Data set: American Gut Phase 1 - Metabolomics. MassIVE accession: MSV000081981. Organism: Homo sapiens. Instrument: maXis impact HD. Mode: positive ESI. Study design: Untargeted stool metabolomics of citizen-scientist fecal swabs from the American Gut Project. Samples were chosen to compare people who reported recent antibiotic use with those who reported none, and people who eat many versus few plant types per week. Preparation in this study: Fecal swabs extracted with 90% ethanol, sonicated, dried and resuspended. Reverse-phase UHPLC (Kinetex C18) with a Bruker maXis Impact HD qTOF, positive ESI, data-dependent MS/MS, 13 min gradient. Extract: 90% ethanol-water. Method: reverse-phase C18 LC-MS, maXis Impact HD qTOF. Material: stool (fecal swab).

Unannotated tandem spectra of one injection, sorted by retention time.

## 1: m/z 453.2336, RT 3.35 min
451.2133 ... 8
261.1286 ... 6
239.1214 ... 13
235.1172 ... 12
217.1073 ... 21
207.1229 ... 8
199.1253 ... 11
195.0936 ... 28
191.0906 ... 15
177.1119 ... 22
173.0802 ... 32
155.0983 ... 7
151.0652 ... 12
147.0650 ... 14
133.0856 ... 35
131.0687 ... 6
124.0796 ... 6
103.0741 ... 13
103.0373 ... 100
102.0671 ... 6
89.0586 ... 37
87.0421 ... 11

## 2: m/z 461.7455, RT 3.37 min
453.2336 ... 24
430.2222 ... 10
305.1542 ... 11
283.1443 ... 11
261.1301 ... 40
239.1197 ... 31
225.0903 ... 13
217.1070 ... 53
207.1210 ... 13
195.0914 ... 14
191.0929 ... 10
177.1127 ... 31
173.0768 ... 22
163.0966 ... 18
147.0648 ... 44
133.0846 ... 34
131.0695 ... 10
124.0802 ... 12
103.0746 ... 20
103.0374 ... 100
89.0588 ... 33
87.0413 ... 13

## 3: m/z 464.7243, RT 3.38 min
464.7273 ... 100
461.7320 ... 8
436.2291 ... 10
430.7196 ... 7
261.1364 ... 12
239.1216 ... 11
235.1178 ... 9
221.1417 ... 9
217.1078 ... 12
207.1196 ... 9
195.0923 ... 26
191.0906 ... 9
177.1114 ... 8
173.0785 ... 11
144.0768 ... 8
133.0848 ... 23
131.0677 ... 7
119.0688 ... 9
103.0377 ... 74
89.0567 ... 15
87.0439 ... 10
80.0529 ... 10

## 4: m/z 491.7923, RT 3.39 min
484.2848 ... 10
483.7803 ... 36
483.2780 ... 58
480.7990 ... 12
472.7832 ... 9
472.2787 ... 10
277.0957 ... 9
254.1427 ... 22
243.1533 ... 11
233.0677 ... 13
232.1297 ... 11
221.1395 ... 15
210.1171 ... 33
188.1052 ... 14
177.1119 ... 44
166.0893 ... 11
154.0245 ... 10
144.0745 ... 19
133.0849 ... 34
131.0678 ... 8
124.0790 ... 10
89.0591 ... 100

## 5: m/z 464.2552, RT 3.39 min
272.1542 ... 7
235.1175 ... 8
228.1274 ... 12
206.1154 ... 18
195.0913 ... 8
191.0927 ... 6
190.1194 ... 8
183.1130 ... 6
177.1104 ... 12
168.1088 ... 13
162.0904 ... 13
147.0660 ... 9
146.0934 ... 7
133.0848 ... 28
131.0681 ... 6
124.0808 ... 12
104.0408 ... 8
103.0750 ... 16
103.0379 ... 100
89.0582 ... 26
87.0426 ... 20
80.0534 ... 12

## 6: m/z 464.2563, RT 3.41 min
272.1557 ... 9
250.1435 ... 11
235.1142 ... 10
228.1238 ... 11
206.1129 ... 8
190.1185 ... 9
184.1033 ... 9
183.1123 ... 9
177.1116 ... 31
175.0942 ... 11
168.1079 ... 8
162.0914 ... 13
147.0981 ... 11
147.0641 ... 21
146.0938 ... 8
133.0855 ... 29
131.0702 ... 8
124.0791 ... 14
103.0748 ... 20
103.0376 ... 100
89.0574 ... 22
87.0426 ... 17

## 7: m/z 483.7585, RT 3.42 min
475.2490 ... 15
457.7320 ... 14
305.1573 ... 9
283.1431 ... 27
261.1333 ... 25
254.1446 ... 9
239.1189 ... 29
235.1193 ... 9
221.1395 ... 11
217.1061 ... 23
207.1245 ... 14
203.0737 ... 11
195.0934 ... 42
177.1113 ... 14
173.0778 ... 28
163.0940 ... 19
151.0673 ... 26
147.0636 ... 26
133.0839 ... 19
119.0690 ... 10
103.0372 ... 100
89.0575 ... 26

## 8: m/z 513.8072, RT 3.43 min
513.8079 ... 36
512.1866 ... 12
505.7952 ... 71
505.2933 ... 72
503.3315 ... 16
483.7784 ... 12
298.1712 ... 11
276.1567 ... 29
265.1612 ... 15
254.1400 ... 64
243.1491 ... 11
232.1271 ... 42
221.1419 ... 13
188.1054 ... 16
177.1107 ... 54
166.0894 ... 23
144.0788 ... 25
133.0854 ... 87
90.0618 ... 13
89.0589 ... 100
87.0416 ... 31
80.0554 ... 12

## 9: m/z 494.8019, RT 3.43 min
265.1675 ... 13
261.1336 ... 11
243.1480 ... 17
239.1196 ... 10
235.1192 ... 12
221.1381 ... 20
199.1236 ... 12
195.0941 ... 18
191.0925 ... 12
177.1127 ... 58
175.0957 ... 11
155.0993 ... 31
134.0899 ... 13
133.0853 ... 75
131.0693 ... 13
124.0777 ... 11
103.0733 ... 10
103.0372 ... 100
102.0666 ... 23
89.0585 ... 88
87.0414 ... 21
80.0529 ... 14

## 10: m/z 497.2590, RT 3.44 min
261.1302 ... 8
239.1190 ... 17
235.1198 ... 7
221.1364 ... 5
217.1070 ... 19
207.1233 ... 5
199.1250 ... 10
195.0947 ... 24
191.0917 ... 11
177.1119 ... 22
173.0790 ... 27
163.0968 ... 7
155.1010 ... 8
151.0654 ... 9
147.0638 ... 13
133.0851 ... 40
121.0835 ... 6
103.0745 ... 8
103.0378 ... 100
102.0664 ... 5
89.0584 ... 43
87.0419 ... 10

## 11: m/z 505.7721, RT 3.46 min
505.7672 ... 100
497.2563 ... 19
479.2566 ... 12
305.1627 ... 16
283.1465 ... 26
261.1333 ... 17
239.1206 ... 41
235.1182 ... 24
232.1290 ... 12
221.1418 ... 12
217.1063 ... 23
195.0927 ... 18
188.1007 ... 20
177.1136 ... 16
173.0807 ... 12
151.0659 ... 23
147.0662 ... 20
133.0857 ... 25
131.0681 ... 12
103.0375 ... 98
89.0589 ... 52
87.0449 ... 17

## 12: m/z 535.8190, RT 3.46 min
535.8138 ... 48
528.3260 ... 8
527.8083 ... 65
527.3013 ... 62
525.3349 ... 15
524.8320 ... 13
483.2852 ... 12
371.2260 ... 8
320.1732 ... 8
276.1511 ... 9
265.1699 ... 8
254.1459 ... 13
232.1262 ... 12
221.1422 ... 15
210.1140 ... 12
188.1052 ... 8
177.1113 ... 48
166.0905 ... 26
133.0851 ... 100
122.0652 ... 8
90.0616 ... 8
89.0582 ... 79

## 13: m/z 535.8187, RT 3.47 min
535.8201 ... 97
528.3057 ... 26
527.8078 ... 69
527.3088 ... 100
524.8304 ... 28
276.1544 ... 15
233.0698 ... 21
232.1307 ... 22
222.1414 ... 17
221.1398 ... 38
210.1135 ... 23
199.1242 ... 17
188.1047 ... 34
177.1129 ... 54
166.0928 ... 46
144.0783 ... 37
134.0934 ... 24
133.0858 ... 81
131.0683 ... 21
124.0820 ... 14
117.0908 ... 17
89.0577 ... 93

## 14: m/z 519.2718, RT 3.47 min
516.2260 ... 5
261.1336 ... 10
239.1194 ... 17
221.1386 ... 9
217.1077 ... 12
199.1233 ... 8
195.0930 ... 28
191.0904 ... 10
177.1120 ... 25
173.0803 ... 15
151.0671 ... 10
147.0654 ... 17
134.0892 ... 6
133.0845 ... 38
131.0676 ... 12
124.0801 ... 12
121.0845 ... 8
103.0379 ... 100
102.0678 ... 6
90.0625 ... 8
89.0581 ... 33
87.0425 ... 15

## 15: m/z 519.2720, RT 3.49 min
283.1444 ... 9
261.1314 ... 11
239.1198 ... 12
235.1182 ... 10
221.1367 ... 10
217.1062 ... 20
207.1236 ... 7
195.0922 ... 24
191.0893 ... 8
177.1115 ... 16
173.0814 ... 22
155.1017 ... 11
151.0664 ... 16
147.0646 ... 19
146.0937 ... 6
133.0849 ... 38
117.0889 ... 6
104.0403 ... 7
103.0749 ... 10
103.0376 ... 100
89.0582 ... 35
87.0424 ... 14

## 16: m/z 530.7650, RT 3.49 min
530.7646 ... 100
528.7925 ... 7
528.2876 ... 8
527.7878 ... 13
519.7756 ... 4
519.2802 ... 4
501.2552 ... 12
261.1313 ... 7
239.1208 ... 11
217.1073 ... 7
191.0935 ... 7
177.1103 ... 6
173.0794 ... 11
166.0897 ... 4
151.0673 ... 7
147.0654 ... 9
133.0851 ... 12
131.0683 ... 4
104.0440 ... 7
103.0377 ... 27
89.0583 ... 15
87.0427 ... 5

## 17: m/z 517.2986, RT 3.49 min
323.1748 ... 7
279.1382 ... 7
261.1329 ... 14
239.1201 ... 17
217.1093 ... 7
207.1251 ... 7
205.1308 ... 9
199.1276 ... 10
195.0929 ... 28
177.1114 ... 22
173.0793 ... 25
163.0958 ... 8
155.1038 ... 7
151.0684 ... 23
147.0641 ... 34
146.0929 ... 8
133.0843 ... 28
124.0794 ... 8
103.0749 ... 9
103.0383 ... 100
89.0582 ... 40
80.0531 ... 14

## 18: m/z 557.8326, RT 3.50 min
557.8317 ... 100
556.2764 ... 10
556.2178 ... 23
555.3702 ... 16
550.3284 ... 20
549.8228 ... 36
549.3214 ... 84
547.3466 ... 16
546.8484 ... 22
298.1664 ... 12
276.1514 ... 11
254.1449 ... 13
243.1520 ... 13
233.1348 ... 11
232.1301 ... 24
221.1365 ... 22
210.1160 ... 14
188.1000 ... 30
177.1131 ... 67
166.0912 ... 17
133.0861 ... 66
89.0579 ... 97

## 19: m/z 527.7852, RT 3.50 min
527.7784 ... 31
525.8159 ... 11
525.3066 ... 11
519.2690 ... 12
501.7594 ... 11
501.2599 ... 10
283.1463 ... 20
279.1416 ... 11
261.1314 ... 12
250.1406 ... 17
225.0856 ... 13
217.1062 ... 13
195.0913 ... 14
151.0701 ... 11
147.0644 ... 19
134.0896 ... 13
133.0849 ... 40
103.0729 ... 10
103.0371 ... 100
102.0665 ... 12
89.0577 ... 40
87.0441 ... 29

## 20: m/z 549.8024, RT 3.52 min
549.8002 ... 98
547.3241 ... 20
541.2883 ... 21
523.2768 ... 22
305.1645 ... 12
283.1455 ... 18
261.1315 ... 16
239.1193 ... 16
235.1165 ... 19
221.1399 ... 29
217.1039 ... 22
195.0924 ... 15
191.0922 ... 12
188.1037 ... 15
177.1121 ... 36
166.0896 ... 18
151.0671 ... 13
147.0640 ... 18
133.0852 ... 79
103.0382 ... 100
89.0584 ... 84
87.0424 ... 18

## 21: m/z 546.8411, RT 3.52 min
545.2744 ... 40
538.8107 ... 17
305.1558 ... 14
279.1414 ... 16
243.1516 ... 14
239.1227 ... 14
235.1211 ... 24
232.1379 ... 14
221.1390 ... 23
191.0917 ... 17
188.1059 ... 24
177.1112 ... 85
166.0900 ... 15
151.0652 ... 14
147.0636 ... 20
133.0853 ... 87
131.0680 ... 15
124.0780 ... 14
103.0373 ... 73
89.0577 ... 100
87.0430 ... 26
80.0538 ... 14

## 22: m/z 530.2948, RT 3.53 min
279.1410 ... 8
272.1549 ... 11
250.1437 ... 11
235.1181 ... 13
228.1322 ... 8
207.1178 ... 8
206.1159 ... 7
205.1271 ... 7
191.0897 ... 11
184.1030 ... 10
177.1123 ... 20
168.1073 ... 13
162.0873 ... 7
147.0659 ... 15
146.0921 ... 12
133.0847 ... 30
124.0803 ... 11
103.0752 ... 25
103.0374 ... 100
89.0575 ... 18
87.0426 ... 18
80.0542 ... 7

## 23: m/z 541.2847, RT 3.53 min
411.2235 ... 6
279.1455 ... 6
261.1318 ... 7
239.1207 ... 11
235.1188 ... 11
221.1369 ... 8
217.1076 ... 19
199.1243 ... 8
195.0925 ... 23
191.0879 ... 9
177.1123 ... 14
173.0797 ... 18
155.0983 ... 6
147.0634 ... 22
133.0857 ... 36
131.0687 ... 10
124.0803 ... 10
117.0900 ... 6
103.0376 ... 100
102.0683 ... 6
89.0585 ... 30
87.0420 ... 10

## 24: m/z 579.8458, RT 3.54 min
579.8472 ... 100
577.3715 ... 19
577.3415 ... 14
571.8393 ... 56
571.3350 ... 79
569.3733 ... 15
568.8596 ... 17
295.6917 ... 16
277.0956 ... 14
276.1540 ... 24
254.1426 ... 20
243.1493 ... 13
221.1373 ... 29
199.1238 ... 14
193.0482 ... 14
188.1027 ... 32
177.1120 ... 56
175.1004 ... 19
166.0920 ... 33
134.0896 ... 14
133.0849 ... 88
89.0585 ... 52

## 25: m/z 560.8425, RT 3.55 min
283.1426 ... 11
265.1729 ... 15
243.1513 ... 20
239.1195 ... 25
235.1201 ... 12
221.1402 ... 33
199.1268 ... 25
195.0913 ... 21
177.1118 ... 62
173.0779 ... 15
164.1040 ... 10
155.1001 ... 19
147.0645 ... 15
146.0930 ... 13
133.0844 ... 99
131.0673 ... 14
124.0815 ... 14
103.0378 ... 100
102.0662 ... 11
89.0580 ... 67
87.0424 ... 17
80.0524 ... 12

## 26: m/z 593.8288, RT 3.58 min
593.8243 ... 100
591.8551 ... 22
591.3544 ... 23
585.3102 ... 19
283.1481 ... 15
239.1168 ... 14
235.1168 ... 13
232.1290 ... 11
221.1416 ... 11
217.1120 ... 12
210.1178 ... 12
191.0906 ... 13
177.1113 ... 19
166.0890 ... 9
151.0680 ... 9
147.0641 ... 21
144.0786 ... 12
133.0838 ... 68
124.0800 ... 12
103.0384 ... 75
89.0580 ... 49
87.0413 ... 10

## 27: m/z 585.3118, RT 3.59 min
582.3404 ... 10
305.1604 ... 13
302.6818 ... 10
283.1454 ... 19
261.1326 ... 17
239.1164 ... 21
235.1200 ... 15
221.1393 ... 14
217.1052 ... 16
207.1241 ... 17
199.1275 ... 16
195.0933 ... 16
177.1115 ... 41
173.0796 ... 11
155.1008 ... 16
147.0646 ... 32
133.0853 ... 47
103.0742 ... 9
103.0376 ... 100
102.0671 ... 12
89.0575 ... 56
87.0425 ... 21

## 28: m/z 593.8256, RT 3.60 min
593.8234 ... 100
591.8564 ... 17
591.3406 ... 15
585.8003 ... 17
585.3086 ... 22
283.1490 ... 14
261.1325 ... 17
239.1206 ... 19
217.1069 ... 12
210.1205 ... 10
206.1153 ... 9
191.0888 ... 10
181.0600 ... 9
177.1139 ... 23
151.0680 ... 11
147.0649 ... 30
133.0844 ... 42
104.0415 ... 11
103.0377 ... 87
89.0576 ... 31
87.0439 ... 21
80.0529 ... 13

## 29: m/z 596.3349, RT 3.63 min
594.3229 ... 15
593.8234 ... 12
593.3163 ... 15
272.1549 ... 12
250.1438 ... 21
235.1196 ... 12
228.1270 ... 8
221.1354 ... 12
206.1147 ... 7
191.0902 ... 14
177.1133 ... 28
163.0937 ... 8
147.0638 ... 16
146.0937 ... 8
133.0845 ... 40
131.0691 ... 8
124.0808 ... 9
117.0919 ... 8
103.0735 ... 14
103.0375 ... 100
89.0587 ... 35
87.0417 ... 19

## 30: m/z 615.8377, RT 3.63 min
615.8420 ... 100
613.8684 ... 19
613.3660 ... 19
607.3278 ... 9
589.8163 ... 9
589.3060 ... 11
323.1668 ... 8
283.1433 ... 16
235.1159 ... 19
229.9222 ... 8
221.1399 ... 8
210.1174 ... 8
191.0908 ... 19
177.1127 ... 18
163.0961 ... 11
151.0691 ... 13
147.0646 ... 11
133.0869 ... 37
131.0685 ... 9
103.0380 ... 55
89.0584 ... 28
87.0415 ... 8

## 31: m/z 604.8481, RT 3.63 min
604.8407 ... 10
601.8574 ... 8
323.1688 ... 9
261.1297 ... 16
239.1214 ... 37
228.1291 ... 10
221.1364 ... 19
217.1049 ... 8
207.1231 ... 10
195.0908 ... 16
191.0942 ... 9
177.1129 ... 28
175.0988 ... 8
151.0646 ... 15
147.0639 ... 15
133.0854 ... 27
132.0748 ... 8
131.0700 ... 10
103.0747 ... 12
103.0377 ... 100
89.0580 ... 36
87.0446 ... 13

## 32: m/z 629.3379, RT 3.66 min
626.8506 ... 13
367.1974 ... 11
283.1439 ... 14
261.1343 ... 16
259.1561 ... 12
243.1487 ... 16
239.1211 ... 27
235.1175 ... 18
221.1410 ... 25
217.1064 ... 12
195.0915 ... 17
191.0910 ... 12
177.1131 ... 25
173.0806 ... 20
163.0932 ... 14
147.0662 ... 23
133.0852 ... 50
131.0689 ... 21
103.0750 ... 10
103.0380 ... 100
89.0579 ... 33
87.0427 ... 22

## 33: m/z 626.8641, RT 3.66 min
624.0376 ... 19
623.0329 ... 27
283.1454 ... 17
261.1318 ... 18
239.1237 ... 8
235.1168 ... 13
221.1376 ... 12
217.1062 ... 13
207.1176 ... 11
199.1262 ... 15
195.0922 ... 26
191.0909 ... 16
177.1158 ... 23
147.0665 ... 23
133.0852 ... 40
131.0700 ... 7
124.0799 ... 11
117.0900 ... 9
103.0751 ... 9
103.0375 ... 100
89.0569 ... 7
87.0418 ... 8

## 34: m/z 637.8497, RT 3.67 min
637.8534 ... 71
635.3731 ... 22
629.8447 ... 16
629.3452 ... 17
611.3207 ... 16
305.1617 ... 15
283.1400 ... 15
261.1255 ... 13
250.1408 ... 12
239.1171 ... 21
217.1070 ... 15
191.0895 ... 27
177.1125 ... 21
147.0634 ... 37
146.0392 ... 13
133.0856 ... 65
131.0714 ... 12
124.0821 ... 12
117.0881 ... 12
103.0376 ... 100
89.0604 ... 25
87.0417 ... 38

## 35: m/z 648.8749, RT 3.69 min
628.3511 ... 9
296.1673 ... 10
283.1469 ... 12
261.1309 ... 17
239.1227 ... 23
235.1149 ... 12
221.1354 ... 12
217.1059 ... 10
195.0944 ... 12
191.0911 ... 24
177.1077 ... 17
147.0637 ... 52
134.0870 ... 14
133.0850 ... 48
124.0815 ... 12
117.0904 ... 9
113.0619 ... 14
104.0419 ... 14
103.0739 ... 14
103.0376 ... 100
89.0585 ... 34
87.0418 ... 20

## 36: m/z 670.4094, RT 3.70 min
413.2539 ... 10
324.6905 ... 10
305.1599 ... 11
302.6796 ... 10
265.1684 ... 15
261.1314 ... 20
243.1546 ... 11
235.1165 ... 15
217.1069 ... 18
207.1149 ... 10
195.0946 ... 12
177.1116 ... 50
151.0654 ... 13
147.0641 ... 27
133.0849 ... 48
131.0712 ... 11
124.0777 ... 18
113.0553 ... 14
103.0779 ... 15
103.0375 ... 100
89.0585 ... 45
87.0438 ... 24

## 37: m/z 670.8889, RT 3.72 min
323.1678 ... 7
302.6890 ... 7
297.1566 ... 8
283.1491 ... 14
261.1342 ... 13
243.1228 ... 7
237.1381 ... 8
235.1175 ... 17
207.1201 ... 7
199.1258 ... 9
195.0934 ... 11
192.0982 ... 8
191.0961 ... 17
179.1202 ... 7
177.1100 ... 11
175.0941 ... 7
173.0818 ... 10
151.0684 ... 13
133.0829 ... 34
113.0617 ... 12
103.0378 ... 100
89.0583 ... 24

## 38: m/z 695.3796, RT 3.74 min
692.8605 ... 22
587.3174 ... 15
415.7350 ... 13
324.6909 ... 15
311.6872 ... 12
305.1617 ... 18
283.1476 ... 35
279.1434 ... 13
261.1323 ... 13
239.1298 ... 19
221.1387 ... 13
208.1264 ... 18
195.0877 ... 16
191.0928 ... 21
177.1125 ... 37
175.0937 ... 12
147.0646 ... 34
133.0842 ... 34
103.0711 ... 15
103.0377 ... 100
89.0578 ... 52
87.0410 ... 17

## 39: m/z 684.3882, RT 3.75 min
682.3768 ... 77
681.8851 ... 61
681.4028 ... 25
316.1744 ... 24
278.1743 ... 24
272.1572 ... 35
261.1358 ... 22
250.1464 ... 25
235.1167 ... 40
228.1287 ... 21
227.1342 ... 24
191.0900 ... 52
177.1117 ... 43
168.1053 ... 36
161.1156 ... 23
147.0630 ... 42
133.0861 ... 31
131.0693 ... 23
124.0800 ... 21
103.0373 ... 100
89.0576 ... 66
87.0426 ... 25

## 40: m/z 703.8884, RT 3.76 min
703.8953 ... 61
701.9204 ... 15
701.4197 ... 36
695.8766 ... 11
434.2749 ... 9
279.1454 ... 14
235.1145 ... 24
234.1455 ... 9
191.0893 ... 19
177.1103 ... 15
168.1097 ... 9
161.0932 ... 9
147.0657 ... 13
146.0974 ... 16
133.0842 ... 11
131.0713 ... 19
104.0421 ... 12
103.0380 ... 100
102.0674 ... 21
89.0579 ... 33
87.0406 ... 10
80.0526 ... 10

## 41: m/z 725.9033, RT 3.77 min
725.9070 ... 100
723.9254 ... 35
723.4255 ... 56
715.4074 ... 15
714.9161 ... 15
699.3781 ... 13
467.0637 ... 14
395.2263 ... 12
254.1433 ... 15
235.1217 ... 11
225.0920 ... 23
188.1038 ... 11
177.1161 ... 19
173.0758 ... 20
163.0962 ... 11
161.1203 ... 11
133.0853 ... 27
129.0535 ... 11
124.0821 ... 25
117.0720 ... 11
103.0386 ... 47
89.0580 ... 62

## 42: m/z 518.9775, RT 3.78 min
516.9286 ... 17
516.2820 ... 18
379.1682 ... 11
357.1752 ... 11
312.7299 ... 13
298.1714 ... 18
254.1656 ... 12
239.1213 ... 17
233.7850 ... 12
227.1828 ... 11
221.1350 ... 29
219.1197 ... 16
215.1222 ... 13
211.1116 ... 12
210.1199 ... 19
210.0923 ... 11
177.1105 ... 68
166.0901 ... 47
144.0778 ... 24
133.0853 ... 53
103.0319 ... 13
89.0579 ... 100

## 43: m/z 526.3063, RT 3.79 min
521.3043 ... 20
494.3080 ... 21
409.2570 ... 19
287.6967 ... 21
279.8188 ... 50
276.1601 ... 24
261.1304 ... 22
250.8051 ... 19
233.0691 ... 39
232.1276 ... 30
222.1363 ... 20
219.1212 ... 42
210.1178 ... 28
188.1044 ... 92
177.1098 ... 62
175.1079 ... 22
166.0894 ... 67
144.0773 ... 58
133.0857 ... 60
124.0842 ... 23
102.0665 ... 19
89.0580 ... 100

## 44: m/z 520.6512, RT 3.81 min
243.1512 ... 11
232.1294 ... 17
221.1388 ... 30
217.1046 ... 12
199.1231 ... 23
195.0942 ... 16
188.1068 ... 11
178.1116 ... 14
177.1113 ... 94
173.0784 ... 22
168.1075 ... 14
166.0912 ... 15
155.1004 ... 38
146.0932 ... 26
133.0850 ... 99
124.0786 ... 34
117.0903 ... 14
103.0371 ... 43
102.0677 ... 33
89.0582 ... 100
87.0408 ... 14
80.0536 ... 23

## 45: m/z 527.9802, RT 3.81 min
520.6007 ... 21
265.1663 ... 20
254.1393 ... 14
243.1393 ... 14
217.1030 ... 16
210.1124 ... 17
199.1199 ... 21
191.0958 ... 13
188.1050 ... 31
177.1131 ... 50
168.1071 ... 16
166.0920 ... 33
155.0977 ... 17
144.0728 ... 14
134.0902 ... 28
133.0855 ... 75
131.0695 ... 20
124.0814 ... 26
117.0882 ... 33
102.0661 ... 24
89.0589 ... 100
87.0426 ... 42

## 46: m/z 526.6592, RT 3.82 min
523.2744 ... 26
481.2527 ... 16
465.2710 ... 16
232.1333 ... 30
221.1387 ... 39
221.1209 ... 17
215.1247 ... 16
199.1256 ... 22
188.1022 ... 23
177.1100 ... 100
166.0938 ... 33
155.1028 ... 38
146.0927 ... 20
144.0687 ... 15
133.0850 ... 75
124.0816 ... 66
103.0716 ... 16
103.0369 ... 27
102.0671 ... 51
89.0583 ... 94
87.0425 ... 37
80.0533 ... 47

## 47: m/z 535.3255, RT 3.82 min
533.2625 ... 13
243.1514 ... 18
221.1391 ... 19
199.1248 ... 29
195.0943 ... 12
177.1109 ... 59
173.0813 ... 12
168.1101 ... 12
166.0902 ... 7
164.1032 ... 9
155.0988 ... 33
151.0682 ... 8
146.0911 ... 11
133.0850 ... 100
131.0715 ... 10
124.0787 ... 13
117.0907 ... 12
103.0375 ... 19
102.0666 ... 18
89.0581 ... 66
87.0427 ... 17
80.0536 ... 12

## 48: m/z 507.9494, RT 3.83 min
506.2679 ... 23
505.2919 ... 27
365.2535 ... 12
235.1183 ... 11
221.1375 ... 16
217.1036 ... 18
195.0926 ... 14
177.1082 ... 38
173.0702 ... 12
168.1055 ... 33
151.0677 ... 25
147.0689 ... 15
146.0920 ... 18
134.0861 ... 16
133.0849 ... 100
131.0699 ... 14
124.0801 ... 42
103.0361 ... 73
102.0643 ... 15
89.0563 ... 40
87.0429 ... 25
80.0524 ... 12

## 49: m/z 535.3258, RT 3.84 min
305.1541 ... 12
291.1273 ... 12
269.8042 ... 17
221.1406 ... 21
210.1189 ... 12
199.1246 ... 31
195.0973 ... 16
177.1107 ... 92
155.0994 ... 26
151.0663 ... 24
147.0639 ... 16
146.0916 ... 20
134.0900 ... 11
133.0839 ... 100
131.0681 ... 18
124.0797 ... 32
117.0908 ... 14
103.0376 ... 32
102.0666 ... 25
90.0600 ... 13
89.0582 ... 91
87.0428 ... 28

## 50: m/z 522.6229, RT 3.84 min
319.1633 ... 12
221.1423 ... 19
217.1042 ... 11
195.0935 ... 24
188.1040 ... 20
184.1006 ... 13
177.1097 ... 38
173.0817 ... 23
155.0978 ... 14
151.0688 ... 27
147.0964 ... 11
146.0929 ... 33
144.0727 ... 11
133.0858 ... 56
132.0731 ... 11
124.0797 ... 34
103.0784 ... 11
103.0382 ... 100
102.0671 ... 34
89.0583 ... 27
87.0418 ... 22
80.0533 ... 20

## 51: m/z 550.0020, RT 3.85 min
547.6266 ... 10
265.1629 ... 12
243.1534 ... 10
232.1265 ... 10
221.1381 ... 25
199.1247 ... 25
188.1032 ... 17
177.1120 ... 67
173.0810 ... 17
168.1075 ... 15
166.0913 ... 12
159.0510 ... 10
155.0977 ... 25
147.0621 ... 11
146.0929 ... 20
133.0853 ... 100
131.0699 ... 13
124.0809 ... 16
103.0377 ... 29
102.0676 ... 26
89.0581 ... 69
80.0548 ... 9

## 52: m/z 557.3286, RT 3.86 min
379.1844 ... 20
309.1850 ... 18
303.1882 ... 17
276.1645 ... 16
254.1440 ... 15
243.1539 ... 28
232.1251 ... 17
221.1377 ... 37
210.1191 ... 16
199.1283 ... 25
188.1001 ... 27
177.1121 ... 60
166.0922 ... 24
147.0682 ... 22
134.0869 ... 34
133.0853 ... 92
131.0715 ... 18
124.0819 ... 20
117.0891 ... 20
103.0369 ... 41
102.0671 ... 47
89.0582 ... 100

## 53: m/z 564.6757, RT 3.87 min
562.3065 ... 16
437.2406 ... 11
283.1458 ... 15
265.1658 ... 15
263.1467 ... 10
261.1340 ... 12
239.1207 ... 12
221.1364 ... 17
199.1236 ... 17
195.0951 ... 11
190.1254 ... 12
177.1114 ... 100
166.0862 ... 11
155.0990 ... 45
146.0939 ... 31
144.0769 ... 11
133.0852 ... 92
124.0810 ... 14
103.0372 ... 47
102.0691 ... 10
89.0577 ... 94
87.0427 ... 28

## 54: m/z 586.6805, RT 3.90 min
584.3239 ... 10
573.2246 ... 11
479.2536 ... 11
409.7101 ... 10
265.1628 ... 11
243.1494 ... 11
232.1302 ... 13
221.1386 ... 18
215.1346 ... 18
210.1206 ... 11
199.1286 ... 36
188.1056 ... 38
177.1107 ... 58
155.1039 ... 10
155.0735 ... 10
147.0651 ... 12
144.0782 ... 13
133.0839 ... 73
131.0685 ... 16
103.0374 ... 21
89.0579 ... 100
80.0534 ... 16

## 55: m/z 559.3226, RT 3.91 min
501.2230 ... 14
353.1480 ... 11
287.1783 ... 10
254.1457 ... 11
250.1380 ... 13
232.1307 ... 13
221.1367 ... 24
215.1328 ... 14
207.1171 ... 10
191.0879 ... 13
190.1196 ... 12
184.0958 ... 9
181.0633 ... 10
155.0980 ... 9
146.0926 ... 17
133.0867 ... 32
131.0670 ... 10
124.0810 ... 18
121.0826 ... 10
103.0373 ... 100
102.0691 ... 10
87.0444 ... 19

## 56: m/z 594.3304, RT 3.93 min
592.6329 ... 16
397.2459 ... 14
313.8321 ... 14
276.1558 ... 23
261.1297 ... 23
228.1288 ... 16
221.1402 ... 18
215.1381 ... 13
191.0862 ... 17
178.1189 ... 13
177.1117 ... 74
168.1083 ... 20
151.0666 ... 43
147.0643 ... 14
146.0930 ... 20
133.0869 ... 100
124.0795 ... 36
103.0370 ... 48
102.0681 ... 24
89.0573 ... 69
87.0423 ... 30
80.0532 ... 23

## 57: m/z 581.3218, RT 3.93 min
579.3398 ... 13
578.3157 ... 13
327.1802 ... 17
265.1544 ... 13
221.1375 ... 21
219.1253 ... 20
195.7920 ... 17
195.0933 ... 17
177.1849 ... 13
177.1120 ... 42
175.1078 ... 13
168.1070 ... 45
155.0994 ... 15
151.0663 ... 20
146.0886 ... 19
133.0849 ... 71
113.0626 ... 13
111.0749 ... 21
103.0371 ... 100
102.0667 ... 34
89.0581 ... 31
87.0429 ... 21

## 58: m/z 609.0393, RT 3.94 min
607.3588 ... 30
606.3314 ... 14
606.0043 ... 14
392.7530 ... 18
327.1717 ... 14
290.1852 ... 13
265.1635 ... 25
255.1304 ... 14
235.1209 ... 14
221.1407 ... 53
217.1050 ... 19
178.1194 ... 22
177.1126 ... 80
166.0900 ... 32
155.1005 ... 35
133.0851 ... 79
124.0803 ... 22
103.0371 ... 58
90.0615 ... 18
89.0584 ... 100
87.0421 ... 13
80.0530 ... 27

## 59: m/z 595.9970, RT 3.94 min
594.3235 ... 27
593.3109 ... 13
357.6877 ... 14
319.1408 ... 13
255.1285 ... 18
221.1414 ... 19
217.1079 ... 14
199.1308 ... 14
177.1132 ... 47
173.0798 ... 13
168.0876 ... 14
155.0970 ... 16
147.0635 ... 16
133.0851 ... 90
131.0689 ... 17
105.0426 ... 13
103.0732 ... 16
103.0393 ... 59
102.0689 ... 19
89.0583 ... 100
87.0410 ... 20
80.0538 ... 16

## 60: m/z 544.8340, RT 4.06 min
544.8372 ... 14
542.7902 ... 12
541.5406 ... 13
303.1409 ... 13
276.1523 ... 21
235.8140 ... 12
221.1327 ... 16
199.1312 ... 44
177.1113 ... 57
168.1089 ... 27
166.0882 ... 18
162.1183 ... 13
155.0992 ... 32
147.0640 ... 14
146.0899 ... 21
144.0789 ... 21
133.0833 ... 86
124.0809 ... 27
117.0889 ... 14
102.0715 ... 19
89.0580 ... 100
87.0420 ... 16

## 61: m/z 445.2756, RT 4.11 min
445.2770 ... 100
443.2322 ... 8
442.2093 ... 8
428.3149 ... 26
419.1439 ... 8
387.1501 ... 9
350.9011 ... 8
317.0011 ... 7
303.1622 ... 9
303.0965 ... 10
301.0944 ... 9
272.2178 ... 11
271.3095 ... 7
240.9790 ... 7
238.0475 ... 7
177.1104 ... 10
152.0630 ... 9
148.1173 ... 8
142.1254 ... 8
131.0817 ... 9
125.0859 ... 7
117.8735 ... 11

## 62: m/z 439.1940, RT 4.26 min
439.1976 ... 100
436.1530 ... 13
386.0621 ... 8
381.1455 ... 9
380.1762 ... 9
379.1696 ... 28
324.2503 ... 8
320.1564 ... 17
319.1607 ... 21
309.1263 ... 12
257.0927 ... 11
235.1336 ... 17
220.8781 ... 8
199.1298 ... 8
188.1021 ... 9
180.8787 ... 10
179.1526 ... 13
169.0616 ... 9
133.0825 ... 12
129.0556 ... 10
119.0855 ... 10
115.9584 ... 8

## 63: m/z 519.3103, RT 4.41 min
519.3146 ... 100
517.2805 ... 9
481.2677 ... 13
481.0038 ... 10
455.2964 ... 10
447.2934 ... 85
393.2222 ... 12
374.9817 ... 8
353.1922 ... 15
339.1378 ... 9
336.2015 ... 12
271.2633 ... 10
262.1447 ... 9
217.0821 ... 10
207.1179 ... 11
176.9939 ... 10
173.0924 ... 10
166.9777 ... 10
142.0259 ... 15
139.0514 ... 9
129.0741 ... 10
81.0658 ... 10
